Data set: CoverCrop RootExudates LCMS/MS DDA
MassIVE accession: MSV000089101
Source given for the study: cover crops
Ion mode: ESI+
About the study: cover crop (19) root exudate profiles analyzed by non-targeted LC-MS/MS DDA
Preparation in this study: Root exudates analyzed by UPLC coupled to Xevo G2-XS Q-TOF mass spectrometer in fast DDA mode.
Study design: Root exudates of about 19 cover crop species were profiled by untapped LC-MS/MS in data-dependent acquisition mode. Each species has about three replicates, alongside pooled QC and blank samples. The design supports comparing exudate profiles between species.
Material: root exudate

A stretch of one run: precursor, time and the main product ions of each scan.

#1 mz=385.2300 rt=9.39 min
324.3262 / 100.00
297.2856 / 28.93
325.3279 / 20.43
326.2133 / 8.07
285.1540 / 7.34
81.0627 / 6.60
320.2722 / 5.98
385.2313 / 5.33
344.2174 / 5.25
345.2198 / 4.61
149.1384 / 4.51
215.0748 / 4.30
344.2278 / 3.86
268.1305 / 3.78
356.1846 / 3.78
151.1419 / 3.56
70.0670 / 3.46
84.0527 / 3.46
270.1771 / 3.14
241.0134 / 3.04
133.1086 / 2.93
178.1515 / 2.93

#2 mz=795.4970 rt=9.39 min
795.5071 / 100.00
385.1775 / 4.04
781.8913 / 2.99
787.4472 / 2.57
741.0264 / 2.44
453.2913 / 2.34
688.3470 / 2.34
697.4349 / 2.34
598.8029 / 2.30
746.8401 / 2.25
365.1254 / 2.02
491.2241 / 1.93
151.0738 / 1.84
752.3192 / 1.84
670.1819 / 1.70
527.2726 / 1.56
438.1988 / 1.52
513.2000 / 1.52
707.3902 / 1.52
755.4268 / 1.52
448.1406 / 1.42
779.2792 / 1.42

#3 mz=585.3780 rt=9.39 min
585.3774 / 100.00
403.1516 / 35.98
207.0793 / 26.40
425.2865 / 21.96
165.0549 / 21.22
569.3038 / 21.22
266.1133 / 18.94
567.2330 / 18.56
483.2804 / 18.18
544.3128 / 18.18
271.1460 / 17.80
112.1117 / 16.28
146.0683 / 16.28
536.4122 / 15.90
403.1235 / 14.77
259.1039 / 14.39
413.1222 / 14.39
239.1438 / 14.01
460.1719 / 13.63
135.0785 / 12.88
235.1119 / 12.88
243.1725 / 12.50

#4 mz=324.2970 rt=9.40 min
95.0857 / 100.00
214.2578 / 51.47
85.1074 / 36.03
216.0417 / 36.03
307.1473 / 31.63
199.1057 / 29.42
81.0688 / 27.95
85.1017 / 27.21
177.1093 / 25.00
178.0624 / 25.00
222.9884 / 24.26
266.1683 / 23.53
163.1160 / 22.79
241.1070 / 22.79
151.1575 / 22.05
201.0639 / 22.05
108.0687 / 19.86
133.0540 / 19.86
215.1419 / 19.86
55.0550 / 19.12
85.0635 / 19.12
109.1046 / 19.12

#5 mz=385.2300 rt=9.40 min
324.3276 / 100.00
297.2803 / 36.28
324.3459 / 18.97
325.3312 / 16.52
136.0710 / 14.48
297.2712 / 10.69
304.1579 / 9.92
339.2838 / 8.71
105.0376 / 7.72
329.1585 / 7.58
184.0733 / 7.03
344.7821 / 6.89
367.2345 / 6.62
345.2460 / 5.79
174.0547 / 5.51
218.0445 / 5.24
123.1148 / 5.10
187.0910 / 5.10
245.0568 / 5.10
344.2272 / 5.10
385.2278 / 4.69
100.1114 / 4.41

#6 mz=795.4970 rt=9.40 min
795.5073 / 100.00
438.1989 / 9.94
565.3460 / 4.45
653.4676 / 3.62
787.1146 / 3.48
588.2634 / 3.41
752.3011 / 3.34
409.1417 / 3.13
608.2049 / 3.06
93.0415 / 2.92
658.0219 / 2.92
59.0513 / 2.85
397.2466 / 2.85
528.0828 / 2.71
133.0924 / 2.64
438.1737 / 2.57
357.0917 / 2.37
593.7045 / 2.37
754.2503 / 2.37
780.8306 / 2.37
628.0048 / 2.23
432.2541 / 2.16

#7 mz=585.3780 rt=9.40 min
430.8433 / 100.00
554.2176 / 85.40
475.8092 / 78.06
540.8295 / 76.84
346.1306 / 75.61
133.0852 / 73.16
403.1422 / 73.16
361.2600 / 65.86
378.0889 / 60.97
388.7775 / 57.34
525.2579 / 56.12
199.1333 / 54.89
470.3361 / 54.89
343.1969 / 53.67
283.2169 / 52.45
297.1788 / 50.00
166.0980 / 48.78
158.0756 / 47.55
388.7222 / 46.33
437.2941 / 46.33
547.2991 / 45.15
348.1636 / 43.92

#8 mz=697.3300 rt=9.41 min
210.0876 / 100.00
409.1906 / 30.13
210.0964 / 29.06
411.1983 / 22.59
270.3240 / 19.06
555.8362 / 14.60
309.1396 / 13.83
357.1712 / 13.21
311.1519 / 12.60
365.1418 / 10.14
411.2166 / 9.74
416.2142 / 8.30
232.1452 / 8.14
661.4933 / 7.99
454.2874 / 7.23
311.1342 / 7.07
410.1903 / 7.07
654.2996 / 7.07
679.4124 / 7.07
195.1413 / 6.91
572.8112 / 6.76
310.1434 / 6.30

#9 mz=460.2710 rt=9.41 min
265.1060 / 100.00
337.1471 / 71.93
402.2923 / 59.36
326.2188 / 54.60
415.3217 / 53.07
293.0580 / 43.82
122.0975 / 40.76
426.2534 / 40.76
417.1920 / 39.22
191.0771 / 36.15
192.0668 / 34.62
424.2843 / 33.85
415.2539 / 31.53
385.2448 / 28.46
242.0119 / 27.69
362.1132 / 27.69
136.1184 / 26.93
416.2033 / 26.93
418.3980 / 26.93
284.1351 / 25.37
375.1364 / 23.07
178.0504 / 22.31

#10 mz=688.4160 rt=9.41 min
688.4185 / 100.00
100.1123 / 68.75
357.1563 / 23.55
302.2193 / 14.28
505.7440 / 14.03
606.2001 / 13.49
647.3701 / 12.17
630.0872 / 11.90
643.1948 / 11.38
658.7969 / 10.58
355.0923 / 10.31
407.2874 / 10.31
402.1146 / 9.52
438.7637 / 9.52
648.2194 / 9.52
277.2187 / 9.26
300.2025 / 9.26
220.0394 / 9.00
372.9670 / 8.47
390.1544 / 8.47
568.3239 / 8.47
395.2275 / 8.20

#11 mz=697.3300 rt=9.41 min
210.0875 / 100.00
409.1845 / 19.85
411.2090 / 14.21
688.7827 / 10.74
597.2997 / 7.93
309.1374 / 7.73
311.1631 / 6.86
310.1432 / 6.85
270.3116 / 5.87
309.1248 / 5.10
548.3577 / 5.04
526.7346 / 4.87
465.2775 / 4.79
270.3242 / 4.66
411.1812 / 4.46
522.2851 / 4.38
612.3146 / 4.21
174.0943 / 4.05
306.8926 / 4.05
357.1459 / 3.96
533.2173 / 3.88
514.8340 / 3.80

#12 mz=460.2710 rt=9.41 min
337.1499 / 100.00
378.1736 / 81.23
416.1897 / 74.42
182.1086 / 68.58
251.1926 / 58.67
443.3152 / 52.32
265.1166 / 51.48
276.1814 / 47.82
265.1252 / 45.02
284.1295 / 41.52
293.0557 / 40.62
419.1993 / 39.71
140.0869 / 37.91
273.1521 / 37.91
343.1944 / 37.91
402.2902 / 37.00
419.2460 / 36.10
265.0963 / 33.39
336.1536 / 33.39
417.1895 / 32.48
349.1089 / 31.58
113.1178 / 30.68

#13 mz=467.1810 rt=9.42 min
184.1220 / 100.00
318.2420 / 89.26
449.1943 / 68.81
427.1001 / 67.73
253.1283 / 66.65
450.8175 / 65.57
207.0730 / 62.39
464.3731 / 56.99
361.1711 / 55.91
351.1436 / 53.75
244.1234 / 52.67
95.0851 / 50.54
378.1672 / 48.38
427.1151 / 46.22
377.1693 / 43.01
105.0378 / 41.93
265.1143 / 41.93
298.1530 / 41.93
216.1905 / 39.77
265.1350 / 39.77
165.1308 / 38.69
367.1907 / 37.64

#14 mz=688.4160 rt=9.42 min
100.1099 / 100.00
529.7866 / 34.51
207.0744 / 24.55
357.1461 / 18.13
628.3354 / 17.25
289.1364 / 16.66
467.9821 / 16.08
667.3392 / 15.78
607.3300 / 14.36
101.0645 / 13.16
355.0963 / 12.87
411.3452 / 12.28
496.2571 / 12.28
671.1646 / 11.69
481.3184 / 11.40
548.3467 / 11.40
252.1542 / 10.82
376.2328 / 10.82
265.1195 / 10.51
534.3263 / 10.24
548.4253 / 10.24
662.4081 / 10.24

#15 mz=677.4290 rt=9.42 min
175.1244 / 100.00
273.1991 / 95.21
521.0629 / 85.70
587.2324 / 85.70
401.3044 / 80.97
631.3646 / 78.41
596.0800 / 77.76
343.2239 / 76.18
512.3343 / 73.03
631.3839 / 68.11
649.4481 / 65.09
343.2426 / 63.48
379.1614 / 63.48
430.2177 / 60.30
474.8032 / 60.30
574.6610 / 57.15
540.3495 / 55.54
339.1295 / 52.40
503.2281 / 52.40
588.8297 / 52.40
603.0432 / 52.40
512.2360 / 49.21

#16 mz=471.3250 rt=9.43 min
235.1697 / 100.00
392.2323 / 83.21
390.1973 / 68.00
277.1768 / 64.80
396.3601 / 62.39
389.1929 / 62.22
372.2407 / 55.20
425.3423 / 51.21
405.2623 / 49.58
367.1833 / 48.00
411.2317 / 44.80
319.2070 / 42.39
337.2108 / 42.39
149.0302 / 41.60
309.2130 / 39.19
276.2120 / 38.40
373.1398 / 36.80
312.2372 / 35.99
339.0986 / 35.20
454.2479 / 33.85
119.0854 / 33.60
453.3228 / 33.60

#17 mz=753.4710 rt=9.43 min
713.2712 / 100.00
344.1745 / 50.91
227.2082 / 46.28
435.1630 / 46.28
598.2306 / 42.58
616.3532 / 42.58
415.3906 / 40.74
694.3026 / 40.74
713.3654 / 40.74
479.7138 / 38.88
713.3422 / 38.88
612.4843 / 37.95
166.1010 / 37.02
124.0759 / 35.18
671.3019 / 34.25
117.0912 / 33.32
698.3089 / 33.32
185.0793 / 30.55
683.8524 / 30.55
408.8647 / 28.69
629.2453 / 28.69
385.1980 / 27.78

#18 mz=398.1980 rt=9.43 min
357.1469 / 100.00
358.1546 / 21.23
232.1432 / 11.57
219.1713 / 4.67
231.1490 / 3.56
341.0801 / 2.84
279.1979 / 2.58
231.1356 / 2.51
135.1151 / 2.20
147.1326 / 2.06
187.1585 / 2.03
247.1681 / 1.89
147.1113 / 1.85
247.1856 / 1.85
363.2682 / 1.85
278.1776 / 1.58
181.1035 / 1.55
359.1406 / 1.55
120.0919 / 1.48
107.0916 / 1.41
175.1487 / 1.41
313.1390 / 1.41

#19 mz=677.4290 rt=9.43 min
649.5697 / 100.00
453.1192 / 79.70
424.6792 / 69.58
547.3006 / 66.65
357.1426 / 63.77
632.4196 / 59.43
595.3608 / 57.96
557.3198 / 56.53
131.0757 / 55.06
366.2469 / 55.06
390.1773 / 55.06
399.2272 / 55.06
368.1502 / 52.19
659.3928 / 52.19
460.6846 / 50.72
596.6224 / 50.72
317.2202 / 49.28
152.1064 / 47.81
579.2712 / 47.81
621.1844 / 46.38
479.9635 / 44.94
532.3145 / 44.94

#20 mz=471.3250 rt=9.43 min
149.0249 / 100.00
371.3395 / 95.45
207.0629 / 80.75
390.1958 / 79.55
175.1542 / 78.41
375.1808 / 77.27
371.1618 / 71.63
207.0716 / 67.05
277.1825 / 66.87
408.2653 / 64.81
309.2054 / 63.67
390.2222 / 63.67
409.2162 / 61.40
135.0874 / 51.14
263.1657 / 47.87
83.0905 / 46.59
426.2197 / 46.59
355.0840 / 43.18
346.2126 / 38.64
250.0780 / 37.50
303.1644 / 35.25
235.1815 / 34.11

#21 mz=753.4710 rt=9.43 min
739.3801 / 100.00
713.3463 / 51.85
621.4623 / 48.90
484.2517 / 45.94
357.1622 / 37.78
469.3838 / 37.04
671.3372 / 29.63
100.1155 / 28.90
364.1920 / 28.15
621.3577 / 26.67
712.2600 / 26.67
737.8802 / 26.67
452.2834 / 25.20
612.1652 / 24.45
653.4633 / 24.45
304.1647 / 23.72
595.2449 / 23.72
636.2670 / 23.72
511.1339 / 22.97
639.3032 / 22.97
253.1083 / 22.22
164.1030 / 21.49

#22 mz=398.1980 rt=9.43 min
357.1488 / 100.00
358.1512 / 14.60
219.1747 / 6.05
232.1450 / 4.43
219.1864 / 3.17
231.1377 / 2.81
119.0859 / 2.60
279.1971 / 2.32
191.1777 / 2.27
203.1436 / 2.16
225.0147 / 1.73
247.1681 / 1.65
137.1040 / 1.57
159.1157 / 1.51
167.0799 / 1.46
191.1545 / 1.43
163.0382 / 1.35
325.1862 / 1.32
380.3326 / 1.27
189.1339 / 1.24
228.1728 / 1.24
297.2701 / 1.24

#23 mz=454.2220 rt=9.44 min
138.0642 / 100.00
239.1225 / 73.44
138.0718 / 46.63
139.0719 / 34.33
275.1357 / 31.64
238.1156 / 21.18
209.1244 / 20.15
237.1190 / 19.90
418.3226 / 19.38
177.1676 / 16.33
261.1264 / 16.33
241.1320 / 16.08
340.1691 / 14.28
303.1902 / 13.78
327.1362 / 13.78
436.2229 / 13.78
409.2263 / 13.01
215.1115 / 12.65
69.0692 / 12.50
327.1522 / 12.50
425.2163 / 11.74
413.1915 / 11.50

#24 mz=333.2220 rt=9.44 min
315.2464 / 100.00
287.2570 / 31.64
205.1719 / 27.22
219.1530 / 18.05
205.1798 / 16.66
300.0971 / 15.48
135.0938 / 14.33
222.1364 / 14.33
191.1521 / 13.46
165.1619 / 12.89
107.0924 / 12.61
190.1459 / 12.61
121.0744 / 12.32
190.1527 / 12.32
275.2092 / 12.32
306.2505 / 11.75
149.1082 / 10.89
177.1245 / 10.89
287.2484 / 10.27
208.1105 / 9.17
163.1265 / 8.88
298.2632 / 8.88

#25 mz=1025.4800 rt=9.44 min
1025.4697 / 100.00
691.3049 / 24.01
692.3119 / 5.04
993.9158 / 3.70
817.7021 / 3.22
1014.7754 / 2.62
510.3421 / 2.42
776.9238 / 2.01
896.4539 / 1.85
692.2826 / 1.73
964.2751 / 1.61
645.3010 / 1.29
918.4808 / 1.09
594.2995 / 1.05
624.3641 / 1.05
715.3712 / 1.05
207.0625 / 1.01
951.5098 / 1.01
1007.0590 / 1.01
349.2384 / 0.97
409.3075 / 0.97
921.8079 / 0.97

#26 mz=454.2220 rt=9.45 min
138.0632 / 100.00
240.1302 / 50.73
139.0729 / 49.27
237.1114 / 47.46
138.0724 / 43.80
239.1327 / 35.74
238.1185 / 34.23
328.1418 / 31.32
376.3396 / 31.03
239.1212 / 29.88
409.2342 / 29.57
340.1674 / 28.05
237.1284 / 24.82
177.1074 / 21.17
83.0903 / 20.08
139.0631 / 18.84
193.1616 / 18.25
137.0664 / 17.88
243.1453 / 17.88
226.1792 / 17.16
165.1361 / 17.15
221.1706 / 16.43

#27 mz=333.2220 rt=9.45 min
315.2385 / 100.00
315.2533 / 85.64
316.2333 / 85.12
133.0766 / 68.55
174.1384 / 67.28
190.1463 / 59.99
55.0601 / 42.26
143.0914 / 39.08
107.0860 / 37.27
255.2246 / 35.45
260.2410 / 31.82
95.0922 / 30.91
234.1097 / 30.91
190.0679 / 29.99
161.0644 / 28.18
284.1786 / 28.18
203.1853 / 27.28
205.1629 / 26.36
121.1093 / 25.45
144.0928 / 25.45
297.2310 / 25.45
205.1797 / 23.64

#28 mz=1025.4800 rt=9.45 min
1025.4667 / 100.00
691.3002 / 6.40
905.7352 / 5.71
357.1768 / 5.51
867.8840 / 3.85
692.3154 / 3.38
691.3337 / 3.23
947.2513 / 2.98
677.3835 / 2.40
1022.3189 / 2.15
817.4279 / 1.86
946.5582 / 1.86
692.2875 / 1.63
675.3239 / 1.53
695.8167 / 1.53
846.4000 / 1.53
649.3776 / 1.45
1020.8864 / 1.37
179.1168 / 1.28
749.2796 / 1.28
527.2348 / 1.24
629.1973 / 1.24

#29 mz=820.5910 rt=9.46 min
117.0915 / 100.00
175.1306 / 49.31
233.1724 / 43.70
820.5806 / 43.42
291.2213 / 30.74
803.5977 / 23.98
349.2648 / 21.82
175.1417 / 20.01
350.2638 / 17.74
59.0466 / 17.03
456.3227 / 14.39
234.1834 / 14.15
265.1108 / 11.99
342.1926 / 9.83
195.1140 / 9.35
774.6642 / 8.64
804.5784 / 8.64
712.7840 / 8.16
641.2202 / 7.91
666.9863 / 7.91
717.4272 / 7.91
741.3412 / 7.91

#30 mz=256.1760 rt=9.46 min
171.1046 / 100.00
170.1023 / 32.21
170.0942 / 16.79
185.1180 / 16.47
185.1298 / 15.90
184.1116 / 11.89
199.1315 / 11.64
200.0719 / 11.27
200.0620 / 9.94
211.0551 / 9.03
172.1133 / 8.89
200.1053 / 8.59
212.1437 / 8.44
199.1430 / 6.84
227.1644 / 6.59
128.0487 / 6.30
145.0995 / 5.59
198.1265 / 5.45
153.0782 / 5.16
186.1198 / 5.16
175.0900 / 5.01
227.0874 / 4.44

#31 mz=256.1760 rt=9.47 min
171.1083 / 100.00
170.0954 / 35.92
185.1228 / 30.53
172.1130 / 27.32
214.1647 / 23.09
184.1142 / 18.49
168.0874 / 16.73
171.0980 / 14.47
186.1299 / 14.29
156.0786 / 13.47
195.0920 / 10.61
130.0815 / 10.41
201.0786 / 10.41
214.0652 / 10.01
144.0867 / 9.45
227.0850 / 8.98
228.1212 / 8.58
130.0657 / 7.76
154.0586 / 7.55
184.1017 / 7.35
213.0655 / 7.15
196.1137 / 6.94

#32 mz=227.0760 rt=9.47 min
141.0708 / 100.00
166.0772 / 67.72
169.0660 / 58.79
165.0701 / 57.86
142.0779 / 45.83
170.0721 / 41.02
181.1010 / 27.78
167.0842 / 22.40
185.0983 / 19.54
153.0728 / 13.59
155.0844 / 12.93
143.0858 / 12.57
157.1019 / 10.47
184.0868 / 10.02
185.0906 / 9.85
155.0927 / 9.25
129.0684 / 7.65
183.0794 / 7.64
115.0605 / 7.57
129.0752 / 6.62
115.0534 / 6.54
128.0686 / 5.39

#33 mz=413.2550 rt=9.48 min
297.0405 / 100.00
189.0532 / 43.68
395.1843 / 38.35
149.0267 / 25.59
190.0655 / 25.49
355.0827 / 24.49
280.1379 / 22.12
397.2046 / 18.88
149.0203 / 17.82
150.0242 / 17.11
372.2234 / 16.81
222.1124 / 15.04
358.2052 / 15.04
147.1159 / 14.75
189.0648 / 14.75
84.0847 / 13.27
349.3134 / 12.98
229.1515 / 12.68
207.0606 / 12.39
281.0515 / 12.39
413.2567 / 12.10
105.0773 / 11.21

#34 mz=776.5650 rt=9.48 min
117.0906 / 100.00
175.1339 / 77.34
233.1860 / 50.24
233.1722 / 40.94
349.2535 / 33.45
176.1416 / 31.93
759.5341 / 31.86
115.0778 / 24.93
117.0967 / 23.71
291.2279 / 22.96
648.0040 / 15.97
670.4944 / 12.90
515.1854 / 12.02
465.2261 / 10.50
463.2751 / 10.06
759.5623 / 9.67
234.1870 / 9.62
658.1857 / 9.62
335.1875 / 9.40
443.3464 / 9.40
505.9388 / 9.40
118.0942 / 8.97

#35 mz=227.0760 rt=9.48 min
141.0706 / 100.00
165.0696 / 72.80
166.0779 / 56.25
169.0635 / 42.36
185.1008 / 33.15
170.0729 / 31.88
142.0763 / 29.05
115.0550 / 24.71
167.0847 / 21.78
169.0712 / 21.09
183.0846 / 16.05
155.0875 / 12.70
184.0899 / 12.30
181.0995 / 11.67
129.0734 / 11.52
128.0618 / 10.97
170.0848 / 9.00
181.1075 / 8.96
143.0914 / 8.69
171.0768 / 7.68
111.0478 / 7.62
179.0852 / 5.58

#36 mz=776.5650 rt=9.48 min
175.1348 / 100.00
117.0900 / 81.10
776.5702 / 61.52
233.1768 / 43.09
115.0751 / 30.52
291.2345 / 21.77
759.5323 / 20.58
635.2906 / 16.47
349.2535 / 16.22
59.0516 / 15.26
759.5513 / 12.73
291.2124 / 12.59
234.1805 / 12.35
322.1402 / 12.35
102.1105 / 11.87
411.2851 / 11.87
118.1014 / 11.38
219.1605 / 10.82
465.2158 / 10.66
410.1350 / 10.41
616.4835 / 10.41
277.2025 / 9.69

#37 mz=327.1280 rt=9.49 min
151.0747 / 100.00
135.0810 / 91.75
170.1214 / 83.51
105.0733 / 63.90
227.1223 / 62.97
310.1842 / 59.18
211.0859 / 56.67
121.1049 / 51.54
155.1071 / 46.36
271.1286 / 42.24
271.1523 / 42.24
161.1330 / 42.08
171.1193 / 40.20
206.1114 / 40.20
133.0901 / 39.17
167.0841 / 39.17
111.0817 / 31.95
251.0990 / 31.95
71.0823 / 30.92
119.0867 / 30.92
245.8926 / 30.92
208.1739 / 27.83

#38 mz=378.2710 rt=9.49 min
278.2120 / 100.00
250.2183 / 30.37
360.2940 / 27.32
361.2903 / 6.77
378.2698 / 5.94
279.2113 / 5.87
279.2270 / 3.71
251.2229 / 3.62
361.3061 / 3.31
149.1332 / 2.55
332.2940 / 2.39
155.0149 / 2.36
105.0388 / 2.13
105.0325 / 1.79
251.2156 / 1.64
95.0863 / 1.59
211.0149 / 1.59
320.3351 / 1.59
135.1216 / 1.40
89.0566 / 1.39
360.2595 / 1.35
80.0499 / 1.25

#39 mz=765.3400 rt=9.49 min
765.3488 / 100.00
453.1155 / 2.04
685.2810 / 1.31
507.2528 / 1.00
416.8685 / 0.95
265.1068 / 0.82
657.4279 / 0.77
685.3148 / 0.77
430.1438 / 0.72
254.1332 / 0.69
721.2679 / 0.65
144.0663 / 0.65
344.7089 / 0.64
450.9662 / 0.64
169.0550 / 0.57
87.0407 / 0.55
198.1832 / 0.55
574.7906 / 0.55
393.2204 / 0.54
533.3250 / 0.54
335.2293 / 0.52
428.7168 / 0.52

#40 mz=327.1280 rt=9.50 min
98.9829 / 100.00
89.0606 / 89.52
81.0679 / 82.92
267.1399 / 76.33
139.0430 / 67.12
156.1789 / 65.81
193.1702 / 52.62
228.1180 / 50.00
95.0875 / 44.76
137.0981 / 43.41
239.1583 / 43.41
79.0529 / 39.48
141.1276 / 39.48
81.0847 / 38.17
170.0597 / 36.85
200.1239 / 36.85
138.9981 / 35.52
230.1943 / 35.52
243.2053 / 35.52
213.0571 / 32.90
216.1430 / 32.90
249.2557 / 32.90

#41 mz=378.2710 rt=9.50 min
278.2124 / 100.00
250.2167 / 47.92
360.2917 / 38.43
279.2132 / 12.98
361.2950 / 12.89
131.0959 / 7.91
279.2253 / 5.81
251.2175 / 5.68
105.0345 / 4.78
135.1265 / 4.09
230.1958 / 3.71
319.2109 / 3.40
338.2274 / 3.24
346.1585 / 3.03
100.1134 / 2.92
360.2144 / 2.55
361.2490 / 2.49
351.3177 / 2.44
124.0791 / 2.33
332.2991 / 2.33
344.2764 / 2.33
89.0588 / 2.28

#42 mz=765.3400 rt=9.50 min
765.3445 / 100.00
335.2205 / 1.97
685.2878 / 1.52
265.1123 / 1.48
453.1170 / 1.19
129.0608 / 1.07
554.3939 / 0.90
343.1742 / 0.83
207.0630 / 0.74
544.2670 / 0.72
484.2856 / 0.65
581.4755 / 0.65
373.1244 / 0.63
497.2790 / 0.61
428.7688 / 0.60
440.2528 / 0.60
651.3515 / 0.60
399.2369 / 0.58
539.5566 / 0.58
354.2282 / 0.56
249.2341 / 0.54
473.2377 / 0.54

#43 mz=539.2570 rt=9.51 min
273.1035 / 100.00
100.1125 / 87.54
261.1292 / 85.04

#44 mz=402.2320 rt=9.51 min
275.1557 / 100.00
267.2643 / 89.92
95.0884 / 77.52
139.0203 / 70.78
361.2416 / 64.07
199.0416 / 62.94
157.1046 / 52.83
135.0763 / 49.46
263.1112 / 48.33
322.3226 / 48.33
91.0598 / 46.06
235.0724 / 44.96
268.2733 / 44.96
193.1921 / 43.83
351.6978 / 43.83
234.0765 / 39.33
345.2778 / 35.71
143.0886 / 34.86
119.0893 / 33.72
317.2122 / 33.72
325.1967 / 31.47
341.2349 / 31.47

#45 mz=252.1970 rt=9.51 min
223.1369 / 100.00
210.1999 / 88.56
95.0871 / 51.48
161.0690 / 50.00
155.0935 / 48.86
252.1940 / 47.46
106.0671 / 46.27
222.1282 / 43.28
237.1458 / 41.82
236.1501 / 37.31
93.0680 / 36.59
209.1211 / 33.26
209.1313 / 32.08
223.1032 / 30.59
210.1885 / 29.36
236.1138 / 29.09
123.1221 / 27.61
167.1334 / 26.86
210.1238 / 26.86
234.1571 / 26.86
136.1243 / 24.62
104.1136 / 23.14

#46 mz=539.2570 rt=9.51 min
503.3222 / 100.00
207.0654 / 85.44

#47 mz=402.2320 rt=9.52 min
361.2381 / 100.00
160.0544 / 29.10
109.1074 / 27.22
267.2726 / 24.37
356.1989 / 21.13
367.2360 / 20.65
267.2617 / 20.23
320.2333 / 20.19
333.1774 / 17.83
334.6826 / 16.91
158.0602 / 15.97
160.0996 / 15.49
139.1148 / 15.03
327.1392 / 14.55
86.0959 / 14.09
384.2841 / 14.09
85.1042 / 13.61
281.0728 / 13.61
133.0977 / 13.15
244.2084 / 13.15
95.0888 / 12.67
211.0791 / 12.21

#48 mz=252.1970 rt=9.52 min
223.1310 / 100.00
183.1097 / 65.28
139.0596 / 42.71
145.0144 / 42.11
72.0458 / 34.16
157.0914 / 29.90
208.1643 / 29.90
222.1239 / 26.24
236.1538 / 25.62
179.0848 / 25.02
197.1159 / 25.02
223.1067 / 24.40
83.0830 / 23.80
239.1887 / 23.80
233.1032 / 22.58
169.0881 / 21.96
106.0410 / 21.35
136.0552 / 21.35
168.0957 / 20.75
165.1320 / 18.91
171.0307 / 18.91
145.0423 / 18.31

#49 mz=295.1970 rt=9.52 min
95.0500 / 100.00
93.0720 / 76.90
105.0711 / 75.24
81.0706 / 47.39
119.0852 / 41.85
133.0996 / 39.87
95.0859 / 37.72
147.1196 / 33.86
81.0346 / 33.23
91.0580 / 31.23
91.0529 / 30.57
107.0872 / 29.83
67.0542 / 29.66
165.1285 / 29.32
151.1137 / 28.83
79.0587 / 24.23
79.0525 / 21.20
123.1238 / 21.04
277.2159 / 19.90
161.1308 / 17.96
129.0743 / 17.58
109.1090 / 17.03

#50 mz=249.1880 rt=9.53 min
221.1243 / 100.00
109.0621 / 73.24
207.1017 / 70.85
122.0981 / 68.65
81.0767 / 63.92
161.1444 / 54.64
107.0865 / 51.12
208.1164 / 50.59
221.1141 / 50.00
106.0684 / 47.07
234.1356 / 42.75
232.1679 / 40.92
119.0811 / 40.67
234.1245 / 39.21
166.1223 / 37.77
194.0960 / 37.77
221.1384 / 37.77
105.0695 / 36.62
139.0058 / 36.04
150.0797 / 36.04
235.1144 / 33.13
123.0544 / 30.37

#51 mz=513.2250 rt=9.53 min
210.0920 / 100.00
388.2849 / 79.19
320.1596 / 77.20
362.2600 / 64.91
164.0470 / 61.03
278.2073 / 61.03
147.0856 / 57.14
282.1868 / 54.55
413.1901 / 52.26
329.1057 / 51.92
395.2458 / 50.65
135.1235 / 49.35
157.0828 / 48.03
263.1019 / 48.03
123.1200 / 46.74
464.7537 / 46.74
466.7370 / 46.74
244.0467 / 45.45
440.1512 / 45.45
140.0757 / 44.15
225.1320 / 42.86
175.1424 / 41.56

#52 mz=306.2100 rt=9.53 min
250.1813 / 100.00
166.1249 / 37.60
232.1787 / 23.82
251.1837 / 18.54
150.0877 / 17.44
114.0915 / 16.64
232.1685 / 16.19
150.1009 / 14.72
145.1001 / 13.12
159.1292 / 12.81
306.2090 / 11.88
288.2806 / 11.68
133.0789 / 10.08
290.1059 / 8.96
122.0938 / 8.16
251.1758 / 7.68
166.0570 / 7.52
292.2070 / 7.52
233.1697 / 6.88
261.0844 / 6.88
180.1572 / 6.72
201.1731 / 6.40

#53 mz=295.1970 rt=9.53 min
95.0496 / 100.00
91.0554 / 86.47
79.0539 / 79.98
93.0713 / 61.13
107.0860 / 49.44
81.0701 / 48.58
81.0349 / 43.87
109.0655 / 43.41
105.0713 / 39.89
119.0858 / 38.70
133.0992 / 35.86
95.0837 / 35.38
151.1154 / 32.89
83.0580 / 30.66
161.1323 / 26.42
67.0543 / 24.84
165.1291 / 22.96
133.1075 / 22.94
147.1194 / 22.80
277.2270 / 22.42
123.0820 / 21.85
105.0657 / 20.61

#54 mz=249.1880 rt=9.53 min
221.1170 / 100.00
208.1132 / 71.48
91.0539 / 61.43
207.1036 / 58.69
220.1231 / 51.81
232.1691 / 50.88
67.0561 / 46.53
81.0362 / 35.99
133.1024 / 35.50
171.1204 / 33.59
221.1292 / 30.49
93.0733 / 29.74
109.0686 / 25.44
207.1126 / 23.99
110.1052 / 21.59
51.0221 / 20.15
134.0976 / 20.15
234.1283 / 20.15
83.0510 / 19.67
156.0939 / 19.67
69.0697 / 19.19
193.1100 / 18.24

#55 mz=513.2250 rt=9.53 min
246.1514 / 100.00
139.0775 / 83.10
455.2579 / 75.43
238.1794 / 72.33
207.0689 / 70.78
334.1873 / 66.16
295.1357 / 64.65
326.3090 / 64.65
369.2553 / 64.65
478.2768 / 63.10
449.3118 / 61.55
214.1637 / 60.04
467.2790 / 60.04
486.2932 / 55.39
303.2416 / 53.88
327.1335 / 53.88
469.0939 / 53.88
325.0175 / 52.33
473.2673 / 50.78
413.2822 / 49.26
446.2198 / 47.71
348.2732 / 46.98

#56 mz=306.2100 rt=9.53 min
250.1812 / 100.00
232.1726 / 38.55
218.1416 / 24.07
251.1821 / 21.74
95.0896 / 14.95
163.1462 / 14.95
192.1712 / 14.49
251.8985 / 11.45
150.0901 / 10.75
261.2262 / 10.75
232.1835 / 10.74
225.1012 / 10.52
201.1561 / 10.28
147.0415 / 9.35
170.1667 / 9.35
223.0452 / 9.35
239.1366 / 9.11
135.1167 / 8.88
91.0548 / 8.65
126.0938 / 8.65
191.1361 / 8.65
168.1070 / 8.41

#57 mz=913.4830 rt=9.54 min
913.4777 / 100.00
836.0187 / 1.40
893.2864 / 1.25
790.0266 / 1.19
905.7977 / 1.08
896.5359 / 0.99
890.9841 / 0.89
892.1058 / 0.85
583.9003 / 0.80
495.2649 / 0.78
512.8003 / 0.76
902.1653 / 0.76
708.4577 / 0.74
768.7482 / 0.70
877.1630 / 0.70
902.4341 / 0.70
692.3062 / 0.68
659.0573 / 0.66
477.3056 / 0.64
808.3111 / 0.61
897.4785 / 0.61
569.4153 / 0.59

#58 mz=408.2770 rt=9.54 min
390.3011 / 100.00
290.2119 / 85.25
362.3084 / 57.08
308.2263 / 31.54
372.2950 / 23.83
391.3200 / 20.21
372.2810 / 16.67
296.1518 / 14.33
363.3166 / 13.54
280.2308 / 13.05
291.2130 / 8.87
391.2971 / 7.65
291.2332 / 6.18
308.1545 / 6.09
326.2274 / 5.60
185.1233 / 4.56
373.3046 / 4.56
363.2966 / 4.48
210.1456 / 4.32
241.1757 / 4.08
144.0866 / 3.92
262.2090 / 3.68

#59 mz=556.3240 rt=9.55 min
133.0868 / 100.00
455.3231 / 65.61
168.1116 / 60.31
133.0938 / 57.40
435.1765 / 37.40
479.3480 / 37.40
265.1162 / 31.28
490.3946 / 31.28
515.3532 / 31.28
149.0279 / 29.77
89.0577 / 28.42
177.1316 / 26.71
260.2137 / 25.94
137.1313 / 23.66
227.1992 / 23.66
246.1855 / 23.66
316.1923 / 23.66
473.2790 / 23.66
322.1432 / 22.90
512.3111 / 22.90
134.0957 / 22.13
221.1349 / 22.13

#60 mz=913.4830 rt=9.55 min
913.4766 / 100.00
476.2269 / 3.43
895.1553 / 3.07
844.9749 / 2.85
293.2815 / 2.06
782.3815 / 1.44
909.4812 / 1.44
485.1775 / 1.41
723.8889 / 1.41
652.4074 / 1.34
896.4037 / 1.30
609.1582 / 1.19
441.1401 / 1.12
812.4846 / 1.12
332.6697 / 1.08
523.2673 / 1.08
435.2508 / 1.05
575.1285 / 0.98
905.5133 / 0.98
239.1509 / 0.90
244.1979 / 0.90
325.1313 / 0.90
